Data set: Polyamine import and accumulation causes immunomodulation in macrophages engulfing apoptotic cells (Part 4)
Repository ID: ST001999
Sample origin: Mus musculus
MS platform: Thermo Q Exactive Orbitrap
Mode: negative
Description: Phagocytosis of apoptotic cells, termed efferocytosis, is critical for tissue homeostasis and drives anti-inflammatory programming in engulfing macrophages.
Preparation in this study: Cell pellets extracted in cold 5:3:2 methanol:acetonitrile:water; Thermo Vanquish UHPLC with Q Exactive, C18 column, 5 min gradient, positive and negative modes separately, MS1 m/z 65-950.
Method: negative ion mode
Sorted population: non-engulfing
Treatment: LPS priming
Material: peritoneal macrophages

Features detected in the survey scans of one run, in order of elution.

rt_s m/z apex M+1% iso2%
194 134.011 2.1e4 - -
194 224.068 2.1e4 - -
194 89.023 2.1e4 - -
194 214.036 2.1e4 - -
194 142.024 2.0e4 - -
194 191.020 1.8e4 - -
194 154.027 1.8e4 - -
195 148.038 1.7e4 - -
195 85.998 2.5e4 - -
195 92.927 2.2e4 - -
196 107.032 4.3e4 - -
196 142.024 2.5e4 - -
196 253.095 2.1e4 - -
196 182.010 1.7e4 - -
196 195.042 1.5e4 - -
196 200.020 1.5e4 - -
196 144.043 7.1e4 - -
196 159.049 2.3e4 - -
196 143.106 1.7e4 - -
196 181.036 1.5e4 - -
196 190.061 1.5e4 - -
196 176.009 1.4e4 - -
197 111.038 1.9e4 - -
197 68.994 1.5e4 - -
197 226.073 2.9e4 - -
197 183.041 2.8e4 - -
197 203.093 2.1e4 - -
197 122.030 1.8e4 - -
197 222.078 1.6e4 - -
197 265.095 1.6e4 - -
197 199.037 1.6e4 - -
197 158.059 1.6e4 - -
198 188.057 1.1e5 - -
198 211.073 1.0e5 - -
198 199.073 9.4e4 - -
198 176.057 7.0e4 - -
198 162.053 2.4e4 - -
198 249.089 2.2e4 - -
198 142.050 2.1e4 - -
198 114.029 2.0e4 - -
198 252.100 1.1e5 16 -
198 173.065 4.8e4 - -
198 253.084 2.3e4 - -
198 83.031 2.1e4 - -
198 132.032 1.9e4 - -
198 168.040 1.9e4 - -
198 143.024 1.6e4 - -
198 165.041 6.1e4 - -
198 197.057 5.0e4 - -
198 137.009 3.5e4 - -
198 228.088 3.4e4 - -
198 214.092 2.8e4 - -
198 268.095 2.2e4 - -
198 276.100 2.1e4 - -
198 188.020 2.1e4 - -
198 202.109 1.8e4 - -
198 214.084 1.7e4 - -
198 112.026 1.5e4 - -
199 174.041 8.6e4 - -
199 133.027 3.5e4 - -
199 83.026 2.8e4 - -
199 144.065 2.3e4 - -
199 146.010 2.3e4 - -
199 160.033 2.3e4 - -
199 105.027 1.9e4 - -
199 197.082 1.8e4 - -
199 155.023 1.7e4 - -
199 78.021 1.8e4 - -
199 192.041 1.6e4 - -
199 119.043 6.0e4 - -
199 198.041 5.3e4 - -
199 125.993 3.6e4 - -
199 165.985 2.8e4 - -
199 195.067 2.4e4 - -
199 210.041 2.2e4 - -
199 153.040 2.1e4 - -
199 85.028 1.8e4 - -
199 145.022 1.5e4 - -
200 98.011 1.2e5 - -
200 103.016 1.1e5 - -
200 82.016 9.2e4 - -
200 142.025 3.3e4 - -
200 159.041 1.9e4 - -
200 199.025 1.5e4 - -
200 144.030 4.7e4 - -
200 267.111 2.1e4 - -
200 172.014 1.5e4 - -
201 94.011 5.6e4 - -
201 109.014 4.3e4 - -
201 81.008 3.8e4 - -
201 96.027 1.6e4 - -
201 76.986 5.0e4 - -
201 305.126 2.4e4 - -
201 122.023 2.0e4 - -
201 67.000 2.2e4 - -
201 82.003 1.8e4 - -
201 67.012 1.6e4 - -
202 149.009 5.8e4 - -
202 166.025 3.8e4 - -
202 132.032 1.6e4 - -
202 121.022 7.5e4 - -
202 172.051 3.7e4 - -
202 160.025 3.7e4 - -
202 148.033 3.6e4 - -
202 129.044 2.3e4 - -
202 194.046 2.2e4 - -
202 182.010 2.0e4 - -
202 191.020 1.9e4 - -
202 228.052 1.7e4 - -
202 180.077 1.6e4 - -
203 170.046 1.3e5 - -
203 226.084 6.0e4 - -
203 91.012 4.5e4 - -
203 262.084 1.6e4 - -
203 201.041 2.9e4 - -
203 216.853 2.7e4 - -
203 293.127 2.3e4 - -
203 282.110 2.1e4 - -
203 158.059 1.6e4 - -
203 122.030 1.6e4 - -
203 96.044 1.7e4 - -
204 135.042 2.6e4 - -
204 225.089 1.5e5 - -
204 149.993 6.0e4 - -
204 158.054 5.4e4 - -
204 227.068 3.4e4 - -
204 222.078 1.7e4 - -
204 145.022 1.7e4 - -
205 169.051 9.3e4 - -
205 154.027 1.9e4 - -
205 256.095 1.8e4 - -
205 148.001 1.5e4 - -
205 150.017 1.6e4 - -
205 174.049 1.6e4 - -
205 185.065 1.8e4 - -
206 131.043 6.9e4 - -
206 111.038 2.1e4 - -
206 122.022 1.6e4 - -
206 221.057 1.5e4 - -
206 156.065 1.3e4 - -
206 199.062 2.9e4 - -
206 509.361 1.8e4 - -
206 199.025 1.8e4 - -
206 144.065 1.8e4 - -
206 168.040 1.6e4 - -
206 78.021 1.5e4 - -
206 89.023 2.0e4 - -
206 203.068 1.9e4 - -
207 160.910 8.3e4 - -
207 180.040 5.4e4 - -
207 255.099 3.0e4 - -
207 215.104 2.8e4 - -
207 116.924 2.7e4 - -
207 239.068 2.2e4 - -
207 226.092 2.1e4 - -
207 110.998 1.5e4 - -
207 80.024 1.6e5 - -
207 567.535 9.4e4 36 -
207 613.559 9.0e4 41 -
207 329.269 7.7e4 - -
207 238.084 5.4e4 - -
207 379.252 5.2e4 - -
207 228.100 4.3e4 - -
207 150.041 1.5e4 - -
207 177.041 7.3e4 - -
207 201.088 6.0e4 - -
207 227.104 5.6e4 - -
207 173.057 4.9e4 - -
207 77.013 4.7e4 - -
207 319.240 2.9e4 - -
207 216.052 2.8e4 - -
207 176.020 1.8e4 - -
207 135.006 1.8e4 - -
207 214.036 1.8e4 - -
208 176.093 3.4e4 - -
208 142.025 2.8e4 - -
208 148.025 2.7e4 - -
208 231.099 2.4e4 - -
208 67.012 1.9e4 - -
208 199.081 1.8e4 - -
208 136.033 1.7e4 - -
208 190.061 1.4e4 - -
208 142.040 9.7e4 - -
208 144.043 7.1e4 - -
208 218.104 2.2e4 - -
208 159.938 2.0e4 - -
208 200.020 1.8e4 - -
208 159.041 1.6e4 - -
209 108.032 9.4e4 - -
209 171.041 2.2e4 - -
209 145.022 1.6e4 - -
209 122.046 1.6e4 - -
209 122.011 3.8e4 - -
209 265.095 1.6e4 - -
209 112.026 1.6e4 - -
209 122.030 1.5e4 - -
209 144.065 1.8e4 - -
209 139.061 1.7e4 - -
210 69.016 2.0e4 - -
210 122.023 2.0e4 - -
210 131.043 8.2e4 - -
210 147.038 2.8e4 - -
210 224.068 2.4e4 - -
210 124.039 2.1e4 - -
210 124.003 2.0e4 - -
210 201.052 1.7e4 - -
210 165.029 1.7e4 - -
210 193.036 1.3e4 - -
211 115.075 1.6e4 - -
211 79.016 1.1e5 - -
211 94.040 7.9e4 - -
211 169.014 5.4e4 - -
211 239.104 4.9e4 - -
211 190.036 2.9e4 - -
211 148.001 2.2e4 - -
211 196.026 2.2e4 - -
211 127.000 1.7e4 - -
211 174.049 1.5e4 - -
211 192.077 1.5e4 - -
211 174.030 3.9e4 - -
211 156.006 2.3e4 - -
211 68.995 1.6e4 - -
212 199.081 1.3e4 - -
213 241.084 4.2e4 - -
213 215.068 3.9e4 - -
213 89.994 2.1e4 - -
213 225.052 2.1e4 - -
213 156.065 1.7e4 - -
213 101.034 1.7e4 - -
213 134.011 2.4e4 - -
213 162.049 2.2e4 - -
213 194.046 2.0e4 - -
213 143.107 1.5e4 - -
213 195.042 1.4e4 - -
213 135.019 1.6e5 - -
213 102.008 1.6e5 - -
213 121.014 1.2e5 - -
213 106.016 7.8e4 - -
213 125.009 3.5e4 - -
213 250.084 3.0e4 - -
213 254.115 2.4e4 - -
213 145.059 2.0e4 - -
213 170.035 1.7e4 - -
213 110.011 1.5e4 - -
214 130.027 7.5e4 - -
214 92.927 2.4e4 - -
214 208.062 2.3e4 - -
214 182.010 1.9e4 - -
214 201.052 1.9e4 - -
214 133.003 4.6e4 - -
214 105.032 4.0e4 - -
214 197.046 2.5e4 - -
214 78.021 1.9e4 - -
214 109.059 1.9e4 - -
214 176.020 1.8e4 - -
214 130.049 1.6e4 - -
214 140.024 5.0e4 - -
214 291.111 2.6e4 - -
214 129.044 1.9e4 - -
215 148.061 1.4e5 - -
215 237.089 9.2e4 - -
215 135.038 6.6e4 - -
215 123.038 6.5e4 - -
215 213.052 2.8e4 - -
215 99.007 1.8e4 - -
215 192.077 1.7e4 - -
215 147.055 1.6e4 - -
215 165.019 1.5e4 - -
215 165.004 3.0e4 - -
215 69.016 1.9e4 - -
215 97.027 1.9e4 - -
215 276.100 1.8e4 - -
215 116.923 3.7e4 - -
215 139.061 2.0e4 - -
215 253.103 1.7e4 - -
216 115.013 1.6e5 - -
216 146.054 1.4e5 - -
216 101.982 9.4e4 - -
216 214.073 6.1e4 - -
216 279.111 4.6e4 - -
216 181.051 3.6e4 - -
216 153.029 3.5e4 - -
216 251.105 2.7e4 - -
216 212.068 2.7e4 - -
216 265.095 2.2e4 - -
216 114.029 2.2e4 - -
216 203.093 2.0e4 - -
216 253.095 2.0e4 - -
216 111.038 1.9e4 - -
216 150.030 1.5e5 - -
216 187.073 9.0e4 - -
216 100.014 8.6e4 - -
216 93.019 7.3e4 - -
216 137.993 6.9e4 - -
216 140.009 6.3e4 - -
216 96.019 5.6e4 - -
216 151.014 4.4e4 - -
216 264.100 4.0e4 - -
216 99.006 3.6e4 - -
216 232.083 2.5e4 - -
216 174.049 2.1e4 - -
216 192.052 1.8e4 - -
216 199.036 1.5e4 - -
216 135.002 1.4e4 - -
217 162.030 8.5e4 - -
217 128.024 4.4e4 - -
217 173.009 3.1e4 - -
217 156.019 3.1e4 - -
217 133.022 2.6e4 - -
217 199.025 2.4e4 - -
217 147.043 1.9e4 - -
217 101.023 1.7e4 - -
217 204.052 3.0e4 - -
217 96.031 6.4e4 - -
217 214.084 1.8e4 - -
218 131.024 2.8e4 - -
218 142.025 2.7e4 - -
218 154.025 3.5e4 - -
218 188.020 2.1e4 - -
218 168.040 1.9e4 - -
218 256.095 2.0e4 - -
218 169.038 1.7e4 - -
219 119.047 1.2e5 - -
219 148.014 1.0e5 - -
219 83.995 6.3e4 - -
219 144.043 6.2e4 - -
219 146.022 4.2e4 - -
219 178.025 2.4e4 - -
219 159.999 2.1e4 - -
219 267.111 2.0e4 - -
219 152.009 3.9e4 - -
219 129.019 3.5e4 - -
219 100.022 3.0e4 - -
219 148.038 1.8e4 - -
219 165.019 1.8e4 - -
219 249.089 1.7e4 - -
219 142.015 9.4e4 - -
219 156.030 8.7e4 - -
219 158.010 5.0e4 - -
219 184.025 4.4e4 - -
219 148.025 2.8e4 - -
219 160.038 2.4e4 - -
219 153.041 2.0e4 - -
220 146.046 1.7e5 - -
220 175.025 8.0e4 - -
220 161.009 7.5e4 - -
220 167.020 4.1e4 - -
220 125.017 3.0e4 - -
220 193.036 2.4e4 - -
220 154.027 2.0e4 - -
220 225.052 1.7e4 - -
220 200.020 1.6e4 - -
220 202.109 1.5e4 - -
220 181.036 2.0e4 - -
220 178.072 1.9e4 - -
220 111.007 1.5e4 - -
220 176.045 4.3e4 - -
220 180.030 2.6e4 - -
220 171.041 2.1e4 - -
220 149.022 1.9e4 - -
220 150.017 1.8e4 - -
220 142.003 1.6e4 - -
220 78.021 1.5e4 - -
220 224.057 1.4e4 - -
221 109.998 1.4e5 - -
221 163.025 1.3e5 - -
221 124.998 1.1e5 - -
221 114.008 1.0e5 - -
221 158.035 9.9e4 - -
221 182.046 9.8e4 - -
221 157.014 8.9e4 - -
221 196.062 8.7e4 - -
221 171.030 8.5e4 - -
221 160.050 8.3e4 - -
221 186.041 7.9e4 - -
221 136.998 7.1e4 - -
221 112.002 6.7e4 - -
221 127.014 6.6e4 - -
221 145.998 6.6e4 - -
221 223.073 6.5e4 - -
221 132.030 6.3e4 - -
221 162.041 6.3e4 - -
221 185.046 6.2e4 - -
221 151.025 6.1e4 - -
221 168.030 5.6e4 - -
221 132.006 5.6e4 - -
221 105.008 5.6e4 - -
221 189.041 5.4e4 - -
221 129.032 5.0e4 - -
221 183.030 4.8e4 - -
221 166.015 4.5e4 - -
221 123.006 4.4e4 - -
221 209.057 3.9e4 - -
221 212.057 3.8e4 - -
221 187.025 3.6e4 - -
221 137.022 3.3e4 - -
221 170.010 3.2e4 - -
221 172.069 3.0e4 - -
221 179.020 2.9e4 - -
221 202.036 2.8e4 - -
